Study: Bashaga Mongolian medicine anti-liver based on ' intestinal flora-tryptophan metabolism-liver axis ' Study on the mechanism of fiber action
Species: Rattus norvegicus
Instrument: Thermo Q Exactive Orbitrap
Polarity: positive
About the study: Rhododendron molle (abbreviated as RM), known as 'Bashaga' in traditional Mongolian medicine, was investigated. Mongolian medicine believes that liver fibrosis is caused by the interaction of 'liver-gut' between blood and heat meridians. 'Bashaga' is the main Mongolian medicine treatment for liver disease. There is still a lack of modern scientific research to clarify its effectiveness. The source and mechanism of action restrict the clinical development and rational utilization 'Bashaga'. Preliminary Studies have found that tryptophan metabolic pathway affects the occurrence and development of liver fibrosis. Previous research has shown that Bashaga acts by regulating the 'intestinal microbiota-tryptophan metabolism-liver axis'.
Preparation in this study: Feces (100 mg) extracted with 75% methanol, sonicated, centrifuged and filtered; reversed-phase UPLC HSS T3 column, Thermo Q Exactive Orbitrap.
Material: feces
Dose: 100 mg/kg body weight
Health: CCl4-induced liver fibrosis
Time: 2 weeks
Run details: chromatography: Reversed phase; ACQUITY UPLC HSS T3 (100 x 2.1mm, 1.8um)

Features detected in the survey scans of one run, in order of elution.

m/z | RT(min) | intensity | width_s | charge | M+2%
129.0660 | 1.61 | 2.7e5 | 13 | - | -
185.9849 | 1.61 | 2.6e5 | 9 | - | -
247.0577 | 1.61 | 2.4e5 | 9 | - | -
185.9611 | 1.61 | 2.4e5 | 11 | - | -
252.1079 | 1.61 | 2.3e5 | 30 | - | -
177.0871 | 1.61 | 2.3e5 | 17 | - | -
213.1234 | 1.61 | 2.2e5 | 11 | - | -
157.0972 | 1.61 | 2.0e5 | 11 | - | -
246.9900 | 1.61 | 1.9e5 | 21 | - | -
114.9481 | 1.61 | 1.8e5 | 17 | - | -
286.1398 | 1.61 | 1.8e5 | 32 | - | -
220.0815 | 1.61 | 1.8e5 | 28 | - | -
228.0979 | 1.61 | 1.7e5 | 21 | - | -
206.9951 | 1.65 | 2.3e6 | 9 | - | -
232.9743 | 1.65 | 1.5e6 | 15 | - | -
204.9794 | 1.65 | 1.4e6 | 13 | - | -
144.9584 | 1.65 | 9.9e5 | 13 | - | -
104.0711 | 1.65 | 9.9e5 | 11 | - | -
291.1371 | 1.65 | 8.7e5 | 9 | - | -
174.0762 | 1.65 | 8.5e5 | 17 | - | -
277.0007 | 1.65 | 7.8e5 | 11 | - | -
133.0496 | 1.65 | 7.0e5 | 11 | - | -
115.0393 | 1.65 | 7.0e5 | 11 | - | -
297.1445 | 1.65 | 6.6e5 | 6 | - | -
205.9873 | 1.65 | 6.5e5 | 6 | - | -
190.9840 | 1.65 | 6.3e5 | 13 | - | -
168.0867 | 1.65 | 6.2e5 | 11 | - | -
216.1231 | 1.65 | 6.2e5 | 17 | - | -
146.9740 | 1.65 | 5.8e5 | 9 | - | -
148.9896 | 1.65 | 5.8e5 | 9 | - | -
220.1180 | 1.65 | 5.4e5 | 23 | - | -
234.1335 | 1.65 | 5.2e5 | 17 | - | -
243.1451 | 1.65 | 5.0e5 | 11 | - | -
162.0761 | 1.65 | 5.0e5 | 34 | - | -
167.9744 | 1.65 | 5.0e5 | 13 | - | -
188.0005 | 1.65 | 4.8e5 | 11 | - | -
189.0870 | 1.65 | 4.8e5 | 15 | - | -
237.0054 | 1.65 | 4.8e5 | 11 | - | -
184.9533 | 1.65 | 4.8e5 | 13 | - | -
118.1229 | 1.65 | 4.3e5 | 9 | - | -
169.0145 | 1.65 | 3.7e5 | 11 | - | -
201.1598 | 1.65 | 3.6e5 | 23 | - | -
160.9532 | 1.65 | 3.4e5 | 13 | - | -
156.9585 | 1.65 | 3.4e5 | 13 | - | -
201.1234 | 1.65 | 3.3e5 | 15 | - | -
294.9747 | 1.65 | 2.8e5 | 9 | - | -
116.9643 | 1.65 | 2.7e5 | 13 | - | -
218.1135 | 1.65 | 2.5e5 | 15 | - | -
264.1076 | 1.65 | 2.4e5 | 19 | - | -
163.0601 | 1.65 | 2.4e5 | 19 | - | -
113.0237 | 1.65 | 2.3e5 | 30 | - | -
278.1234 | 1.65 | 2.0e5 | 28 | - | -
169.5947 | 1.65 | 1.6e5 | 9 | - | -
317.1455 | 1.65 | 1.6e5 | 19 | - | -
136.0216 | 1.65 | 1.6e5 | 26 | - | -
132.0770 | 1.68 | 8.1e5 | 8 | - | -
157.0609 | 1.68 | 7.9e5 | 21 | - | -
365.1053 | 1.68 | 7.5e5 | 11 | - | -
310.1131 | 1.68 | 4.9e5 | 11 | - | -
292.1026 | 1.68 | 4.7e5 | 11 | - | -
161.0922 | 1.68 | 3.9e5 | 17 | - | -
360.1499 | 1.68 | 3.6e5 | 13 | - | -
303.1661 | 1.68 | 2.4e5 | 13 | - | -
221.1130 | 1.68 | 2.4e5 | 19 | - | -
311.9930 | 1.68 | 2.1e5 | 15 | - | -
182.0449 | 1.68 | 1.6e5 | 13 | - | -
222.0973 | 1.72 | 1.7e6 | 11 | - | -
194.1024 | 1.72 | 1.5e6 | 8 | - | -
322.0220 | 1.72 | 1.5e6 | 13 | - | -
144.0656 | 1.72 | 1.4e6 | 11 | - | -
443.0483 | 1.72 | 1.4e6 | 8 | - | -
215.9955 | 1.72 | 1.3e6 | 8 | - | -
276.0166 | 1.72 | 9.3e5 | 15 | - | -
126.0552 | 1.72 | 8.5e5 | 15 | - | -
205.0820 | 1.72 | 6.1e5 | 11 | - | -
306.0269 | 1.72 | 5.2e5 | 11 | - | -
113.0002 | 1.72 | 5.0e5 | 6 | - | -
227.9953 | 1.72 | 4.8e5 | 15 | - | -
397.0424 | 1.72 | 3.7e5 | 19 | - | -
145.0495 | 1.72 | 3.6e5 | 19 | - | -
325.1130 | 1.72 | 3.6e5 | 8 | - | -
279.0160 | 1.72 | 3.1e5 | 11 | - | -
197.9849 | 1.72 | 3.0e5 | 21 | - | -
337.0217 | 1.72 | 2.9e5 | 13 | - | -
426.0693 | 1.72 | 2.9e5 | 9 | - | -
374.1558 | 1.72 | 2.7e5 | 11 | - | -
125.0711 | 1.72 | 1.6e5 | 25 | - | -
168.0656 | 1.75 | 1.2e6 | 15 | - | -
266.1233 | 1.75 | 6.7e5 | 19 | - | -
185.0921 | 1.75 | 4.5e5 | 13 | - | -
248.1130 | 1.75 | 4.4e5 | 17 | - | -
366.1394 | 1.75 | 4.3e5 | 8 | - | -
172.0717 | 1.75 | 3.6e5 | 13 | - | -
241.1294 | 1.75 | 2.8e5 | 13 | - | -
247.1288 | 1.75 | 2.6e5 | 30 | - | -
337.1599 | 1.75 | 2.5e5 | 8 | - | -
299.1348 | 1.75 | 2.5e5 | 15 | - | -
366.1869 | 1.75 | 2.4e5 | 17 | - | -
158.0813 | 1.75 | 2.2e5 | 21 | - | -
210.0795 | 1.75 | 2.1e5 | 17 | - | -
129.0548 | 1.75 | 2.0e5 | 32 | - | -
235.0925 | 1.75 | 1.8e5 | 13 | - | -
113.0601 | 1.75 | 1.8e5 | 82 | - | -
321.1294 | 1.75 | 1.7e5 | 8 | - | -
232.1292 | 1.75 | 1.7e5 | 11 | - | -
130.0864 | 1.79 | 2.0e6 | 11 | - | -
255.1338 | 1.79 | 1.8e6 | 13 | 1 | -
140.0707 | 1.79 | 1.7e6 | 11 | - | -
246.1084 | 1.79 | 1.5e6 | 11 | - | -
276.1190 | 1.79 | 1.4e6 | 13 | - | -
190.1074 | 1.79 | 1.3e6 | 13 | - | -
202.0823 | 1.79 | 1.2e6 | 11 | - | -
154.0499 | 1.79 | 1.1e6 | 9 | - | -
114.0665 | 1.79 | 9.5e5 | 11 | - | -
208.1544 | 1.79 | 7.6e5 | 21 | - | -
124.0395 | 1.79 | 7.2e5 | 13 | - | -
259.1400 | 1.79 | 7.0e5 | 11 | - | -
227.1137 | 1.79 | 6.5e5 | 11 | - | -
198.0875 | 1.79 | 6.3e5 | 13 | - | -
219.1702 | 1.79 | 6.1e5 | 17 | - | -
232.1180 | 1.79 | 6.0e5 | 15 | - | -
337.1062 | 1.79 | 5.8e5 | 8 | - | -
188.0918 | 1.79 | 5.7e5 | 15 | - | -
301.1507 | 1.79 | 5.5e5 | 21 | - | -
230.1136 | 1.79 | 5.3e5 | 13 | - | -
201.0871 | 1.79 | 5.2e5 | 13 | - | -
229.1296 | 1.79 | 5.2e5 | 11 | - | -
128.0707 | 1.79 | 4.9e5 | 19 | - | -
101.0602 | 1.79 | 4.8e5 | 11 | - | -
170.0812 | 1.79 | 4.5e5 | 13 | - | -
233.1132 | 1.79 | 4.3e5 | 17 | - | -
389.1915 | 1.79 | 4.1e5 | 9 | - | -
142.0863 | 1.79 | 3.7e5 | 26 | - | -
216.0979 | 1.79 | 3.7e5 | 17 | - | -
241.1184 | 1.79 | 3.6e5 | 11 | - | -
171.0764 | 1.79 | 3.4e5 | 15 | - | -
217.1183 | 1.79 | 3.4e5 | 28 | - | -
204.1231 | 1.79 | 3.2e5 | 17 | - | -
239.0807 | 1.79 | 3.2e5 | 13 | - | -
247.1402 | 1.79 | 3.0e5 | 9 | - | -
172.0969 | 1.79 | 3.0e5 | 25 | - | -
247.1652 | 1.79 | 2.7e5 | 13 | - | -
258.1448 | 1.79 | 2.7e5 | 23 | - | -
171.1128 | 1.79 | 2.6e5 | 15 | - | -
200.0920 | 1.79 | 2.6e5 | 19 | - | -
230.0958 | 1.79 | 2.5e5 | 9 | - | -
231.0976 | 1.79 | 2.5e5 | 21 | - | -
291.1188 | 1.79 | 2.4e5 | 17 | - | -
215.1027 | 1.79 | 2.3e5 | 11 | - | -
186.1125 | 1.79 | 2.2e5 | 11 | - | -
335.1450 | 1.79 | 2.1e5 | 6 | - | -
126.0916 | 1.79 | 1.9e5 | 9 | - | -
121.0287 | 1.79 | 1.8e5 | 13 | - | -
262.1286 | 1.79 | 1.8e5 | 11 | - | -
242.1134 | 1.79 | 1.7e5 | 13 | - | -
216.0867 | 1.79 | 1.7e5 | 21 | - | -
174.0874 | 1.79 | 1.6e5 | 9 | - | -
160.1332 | 1.82 | 1.8e6 | 11 | - | -
219.0975 | 1.82 | 1.3e6 | 13 | - | -
320.1450 | 1.82 | 9.5e5 | 13 | - | -
184.0606 | 1.82 | 5.7e5 | 15 | - | -
231.1703 | 1.82 | 5.6e5 | 9 | - | -
280.1389 | 1.82 | 5.1e5 | 13 | - | -
290.1345 | 1.82 | 4.9e5 | 11 | - | -
187.1077 | 1.82 | 4.7e5 | 21 | - | -
203.1026 | 1.82 | 4.4e5 | 28 | - | -
150.0769 | 1.82 | 4.4e5 | 21 | - | -
266.1597 | 1.82 | 4.1e5 | 26 | - | -
249.1080 | 1.82 | 3.8e5 | 17 | - | -
308.1270 | 1.82 | 3.3e5 | 11 | - | -
242.1022 | 1.82 | 3.3e5 | 13 | - | -
289.1392 | 1.82 | 3.0e5 | 13 | - | -
142.0631 | 1.82 | 2.9e5 | 13 | - | -
243.1339 | 1.82 | 2.7e5 | 13 | - | -
268.1291 | 1.82 | 2.7e5 | 13 | - | -
315.1547 | 1.82 | 2.6e5 | 9 | - | -
216.2071 | 1.82 | 2.6e5 | 11 | - | -
306.1545 | 1.82 | 2.5e5 | 13 | - | -
202.1074 | 1.82 | 2.4e5 | 28 | - | -
276.1554 | 1.82 | 2.3e5 | 34 | - | -
112.0761 | 1.82 | 2.3e5 | 9 | - | -
196.0717 | 1.82 | 2.3e5 | 11 | - | -
309.0265 | 1.82 | 2.3e5 | 13 | - | -
158.0925 | 1.82 | 2.3e5 | 9 | - | -
244.0927 | 1.82 | 2.2e5 | 11 | - | -
148.1429 | 1.82 | 2.2e5 | 11 | - | -
276.1441 | 1.82 | 2.2e5 | 13 | - | -
170.0925 | 1.82 | 2.2e5 | 13 | - | -
140.0819 | 1.82 | 2.2e5 | 17 | - | -
255.1083 | 1.82 | 2.2e5 | 9 | - | -
218.1387 | 1.82 | 2.2e5 | 11 | - | -
100.0761 | 1.82 | 2.1e5 | 15 | - | -
273.1081 | 1.82 | 2.0e5 | 9 | - | -
215.1265 | 1.82 | 2.0e5 | 15 | - | -
143.0704 | 1.82 | 1.8e5 | 17 | - | -
214.1073 | 1.82 | 1.8e5 | 11 | - | -
148.1530 | 1.82 | 1.8e5 | 13 | - | -
271.1401 | 1.82 | 1.7e5 | 11 | - | -
371.1813 | 1.82 | 1.7e5 | 9 | - | -
173.9849 | 1.89 | 1.8e6 | 17 | - | -
184.0717 | 1.89 | 1.8e6 | 31 | 1 | -
104.9638 | 1.89 | 7.0e5 | 15 | - | -
145.9899 | 1.89 | 6.5e5 | 15 | - | -
141.9522 | 1.89 | 4.4e5 | 11 | - | -
150.9689 | 1.89 | 2.9e5 | 15 | - | -
287.2440 | 1.89 | 2.6e5 | 19 | - | -
146.1539 | 1.89 | 2.6e5 | 13 | - | -
127.9795 | 1.93 | 1.3e6 | 17 | - | -
168.9825 | 1.93 | 2.2e5 | 13 | - | -
159.0132 | 1.93 | 2.1e5 | 8 | - | -
172.9772 | 1.97 | 1.7e6 | 21 | - | -
176.9593 | 1.97 | 9.6e5 | 38 | - | -
149.9610 | 1.97 | 4.5e5 | 19 | - | -
162.9926 | 1.97 | 2.5e5 | 15 | - | -
167.9667 | 1.97 | 2.2e5 | 13 | - | -
216.9669 | 1.97 | 1.6e5 | 19 | - | -
168.0134 | 1.97 | 1.6e5 | 15 | - | -
157.9739 | 2.00 | 2.3e6 | 58 | - | -
287.8887 | 2.00 | 1.7e6 | 13 | - | -
140.9618 | 2.00 | 1.7e6 | 40 | 1 | -
163.9650 | 2.00 | 1.2e6 | 54 | - | -
259.8942 | 2.00 | 1.1e6 | 23 | - | -
140.9958 | 2.00 | 8.4e5 | 58 | - | -
146.9614 | 2.00 | 8.4e5 | 42 | - | -
114.9566 | 2.00 | 8.2e5 | 38 | - | -
160.9696 | 2.00 | 7.9e5 | 54 | - | -
116.9722 | 2.00 | 7.4e5 | 62 | - | -
144.9822 | 2.00 | 5.9e5 | 15 | - | -
115.9643 | 2.00 | 5.8e5 | 38 | - | -
158.9722 | 2.00 | 5.3e5 | 56 | - | -
177.9797 | 2.00 | 4.4e5 | 54 | - | -
183.9888 | 2.00 | 3.8e5 | 31 | - | -
116.9520 | 2.00 | 3.7e5 | 10 | - | -
178.9598 | 2.00 | 3.6e5 | 48 | - | -
142.9912 | 2.00 | 3.6e5 | 15 | - | -
277.9045 | 2.00 | 2.6e5 | 10 | - | -
159.9755 | 2.00 | 2.4e5 | 18 | - | -
285.8932 | 2.00 | 2.2e5 | 21 | - | -
130.9819 | 2.00 | 2.1e5 | 27 | - | -
113.9679 | 2.00 | 2.0e5 | 29 | - | -
165.9626 | 2.00 | 2.0e5 | 25 | - | -
132.9669 | 2.00 | 2.0e5 | 10 | - | -
217.4251 | 2.00 | 2.0e5 | 8 | - | -
290.9123 | 2.00 | 1.9e5 | 8 | - | -
121.9664 | 2.00 | 1.8e5 | 10 | - | -
190.9876 | 2.00 | 1.8e5 | 15 | - | -
178.0499 | 2.07 | 1.9e5 | 61 | - | -
116.9664 | 2.10 | 1.7e5 | 16 | - | -
125.9613 | 2.17 | 3.7e5 | 48 | - | -
118.9677 | 2.17 | 2.2e5 | 54 | - | -
258.8860 | 2.17 | 2.0e5 | 10 | - | -
139.0391 | 2.17 | 1.6e5 | 48 | - | -
159.9621 | 2.20 | 2.6e5 | 25 | - | -
160.9642 | 2.20 | 2.5e5 | 23 | - | -
108.9586 | 2.20 | 2.4e5 | 52 | - | -
218.8676 | 2.20 | 2.2e5 | 31 | - | -
231.8992 | 2.20 | 1.9e5 | 23 | - | -
159.9759 | 2.20 | 1.9e5 | 25 | - | -
176.9845 | 2.24 | 2.2e5 | 23 | - | -
219.0975 | 2.31 | 5.5e5 | 19 | - | -
172.0604 | 2.31 | 4.6e5 | 17 | - | -
221.9623 | 2.31 | 3.3e5 | 31 | 2 | -
164.0917 | 2.31 | 2.2e5 | 11 | - | -
140.0819 | 2.31 | 1.9e5 | 9 | - | -
157.9900 | 2.31 | 1.8e5 | 29 | - | -
216.0978 | 2.31 | 1.6e5 | 17 | - | -
137.9643 | 2.35 | 6.0e5 | 69 | - | -
172.1080 | 2.35 | 2.9e5 | 17 | - | -
139.9822 | 2.35 | 2.3e5 | 33 | - | -
203.9590 | 2.35 | 2.3e5 | 50 | - | -
208.1180 | 2.35 | 2.2e5 | 17 | - | -
188.1030 | 2.35 | 1.8e5 | 11 | - | -
130.9666 | 2.38 | 2.3e6 | 40 | - | -
276.8966 | 2.38 | 1.3e6 | 38 | - | -
246.8622 | 2.38 | 1.3e6 | 8 | - | -
162.9688 | 2.38 | 1.1e6 | 17 | - | -
282.8833 | 2.38 | 9.4e5 | 33 | - | -
182.9619 | 2.38 | 8.2e5 | 60 | - | -
218.0110 | 2.38 | 8.0e5 | 11 | - | -
149.9403 | 2.38 | 7.5e5 | 54 | - | -
305.8992 | 2.38 | 7.4e5 | 35 | - | -
136.9532 | 2.38 | 7.0e5 | 23 | - | -
236.8779 | 2.38 | 6.0e5 | 13 | - | -
224.1393 | 2.38 | 5.0e5 | 11 | - | -
262.8774 | 2.38 | 4.0e5 | 23 | - | -
248.9008 | 2.38 | 3.0e5 | 25 | - | -
174.0761 | 2.38 | 3.0e5 | 29 | - | -
295.8706 | 2.38 | 2.7e5 | 33 | - | -
281.8754 | 2.38 | 2.6e5 | 8 | - | -
201.8647 | 2.38 | 2.4e5 | 38 | - | -
159.9759 | 2.38 | 2.3e5 | 23 | - | -
363.7897 | 2.38 | 2.2e5 | 8 | - | -
235.8703 | 2.38 | 2.1e5 | 8 | - | -
116.9664 | 2.38 | 2.0e5 | 23 | - | -
220.8838 | 2.38 | 1.9e5 | 18 | - | -
130.0976 | 2.38 | 1.8e5 | 17 | - | -
193.9300 | 2.38 | 1.7e5 | 27 | - | -
142.9591 | 2.41 | 2.2e6 | 58 | - | -
118.9429 | 2.41 | 2.1e6 | 38 | 1 | -
107.9508 | 2.41 | 8.6e5 | 38 | - | -
162.0761 | 2.41 | 8.3e5 | 15 | - | -
141.9528 | 2.41 | 6.2e5 | 47 | - | -
184.0606 | 2.41 | 6.2e5 | 15 | - | -
135.9455 | 2.41 | 6.1e5 | 39 | - | -
253.8805 | 2.41 | 3.9e5 | 33 | - | -
115.9796 | 2.41 | 3.7e5 | 40 | - | -
117.9800 | 2.41 | 3.4e5 | 54 | - | -
119.9512 | 2.41 | 3.1e5 | 54 | - | -
166.0500 | 2.41 | 3.1e5 | 17 | - | -
102.0918 | 2.41 | 2.8e5 | 50 | - | -
201.9722 | 2.41 | 2.4e5 | 42 | - | -
275.8888 | 2.41 | 1.9e5 | 31 | - | -
156.9827 | 2.41 | 1.8e5 | 48 | - | -
179.9715 | 2.41 | 1.8e5 | 27 | - | -
225.8854 | 2.41 | 1.8e5 | 17 | - | -
153.9560 | 2.41 | 1.7e5 | 35 | - | -
147.9519 | 2.41 | 1.7e5 | 23 | - | -
102.9707 | 2.41 | 1.7e5 | 11 | - | -
167.4627 | 2.41 | 1.6e5 | 19 | - | -
306.0269 | 2.41 | 1.6e5 | 25 | - | -
169.9900 | 2.45 | 1.8e6 | 11 | - | -
241.9745 | 2.45 | 1.2e6 | 11 | - | -
206.1025 | 2.45 | 9.1e5 | 17 | - | -
246.1084 | 2.45 | 7.7e5 | 15 | - | -
162.1125 | 2.45 | 5.8e5 | 13 | - | -
320.1451 | 2.45 | 5.4e5 | 15 | - | -
217.1546 | 2.45 | 5.1e5 | 11 | - | -
186.1126 | 2.45 | 4.8e5 | 13 | - | -
306.1545 | 2.45 | 3.7e5 | 13 | - | -
335.1447 | 2.45 | 3.4e5 | 15 | - | -
262.1284 | 2.45 | 3.2e5 | 11 | - | -
262.9847 | 2.45 | 3.0e5 | 11 | - | -
231.0975 | 2.45 | 2.8e5 | 11 | - | -
147.1128 | 2.45 | 2.5e5 | 15 | - | -
301.1504 | 2.45 | 2.3e5 | 13 | - | -
218.1024 | 2.45 | 2.3e5 | 19 | - | -
202.1073 | 2.45 | 2.1e5 | 17 | - | -
129.0660 | 2.45 | 1.8e5 | 15 | - | -
148.0968 | 2.45 | 1.7e5 | 15 | - | -
130.0864 | 2.49 | 1.8e6 | 11 | - | -
152.0555 | 2.49 | 1.2e6 | 15 | - | -
159.1129 | 2.49 | 1.2e6 | 9 | - | -
220.1179 | 2.49 | 1.2e6 | 11 | - | -
216.2071 | 2.49 | 1.0e6 | 13 | - | -
154.0863 | 2.49 | 9.6e5 | 9 | - | -
204.1231 | 2.49 | 8.9e5 | 11 | - | -
144.1019 | 2.49 | 8.3e5 | 11 | - | -
231.1702 | 2.49 | 8.3e5 | 11 | - | -
218.1387 | 2.49 | 7.7e5 | 9 | - | -
258.1084 | 2.49 | 7.5e5 | 11 | - | -
128.0708 | 2.49 | 6.6e5 | 11 | - | -
219.1339 | 2.49 | 6.1e5 | 11 | - | -
245.0767 | 2.49 | 6.1e5 | 6 | - | -
209.0557 | 2.49 | 6.0e5 | 6 | - | -
174.1126 | 2.49 | 5.9e5 | 19 | - | -
150.0775 | 2.49 | 5.8e5 | 11 | - | -
288.1440 | 2.49 | 5.8e5 | 13 | - | -
146.1539 | 2.49 | 5.6e5 | 9 | - | -
266.1596 | 2.49 | 5.2e5 | 9 | - | -
154.0499 | 2.49 | 4.9e5 | 11 | - | -
222.0873 | 2.49 | 4.6e5 | 15 | - | -
158.1177 | 2.49 | 4.2e5 | 8 | - | -
230.1135 | 2.49 | 4.1e5 | 11 | - | -
280.1391 | 2.49 | 4.0e5 | 9 | - | -
201.1234 | 2.49 | 3.8e5 | 11 | - | -
173.0922 | 2.49 | 3.5e5 | 15 | - | -
199.1189 | 2.49 | 3.4e5 | 19 | - | -
234.1336 | 2.49 | 3.2e5 | 13 | - | -
155.0452 | 2.49 | 3.2e5 | 6 | - | -
204.0438 | 2.49 | 3.1e5 | 17 | - | -
182.0813 | 2.49 | 3.0e5 | 13 | - | -
115.0506 | 2.49 | 3.0e5 | 11 | - | -
233.1132 | 2.49 | 2.9e5 | 13 | - | -
285.1444 | 2.49 | 2.8e5 | 8 | - | -
180.0767 | 2.49 | 2.7e5 | 6 | - | -
246.1446 | 2.49 | 2.5e5 | 11 | - | -
232.0816 | 2.49 | 2.5e5 | 13 | - | -
126.0916 | 2.49 | 2.5e5 | 11 | - | -
204.0866 | 2.49 | 2.4e5 | 23 | - | -
241.1181 | 2.49 | 2.3e5 | 9 | - | -
185.0921 | 2.49 | 2.2e5 | 19 | - | -
129.0548 | 2.49 | 2.2e5 | 19 | - | -
128.0820 | 2.49 | 2.0e5 | 11 | - | -
179.0451 | 2.49 | 2.0e5 | 8 | - | -
239.1387 | 2.49 | 2.0e5 | 9 | - | -
144.0657 | 2.49 | 2.0e5 | 11 | - | -
224.1142 | 2.49 | 1.9e5 | 8 | - | -
227.1389 | 2.49 | 1.8e5 | 15 | - | -
190.9637 | 2.49 | 1.7e5 | 17 | - | -
291.1548 | 2.49 | 1.7e5 | 8 | - | -
282.9779 | 2.49 | 1.7e5 | 8 | - | -
199.1806 | 2.49 | 1.7e5 | 48 | - | -
250.1285 | 2.49 | 1.6e5 | 17 | - | -
322.1496 | 2.49 | 1.6e5 | 15 | - | -
278.9810 | 2.52 | 1.9e6 | 6 | - | -
246.1336 | 2.52 | 1.4e6 | 15 | 1 | -
207.9804 | 2.52 | 1.2e6 | 10 | - | -
192.1595 | 2.52 | 1.0e6 | 8 | - | -
264.1441 | 2.52 | 1.0e6 | 15 | - | -
253.9856 | 2.52 | 8.8e5 | 10 | - | -
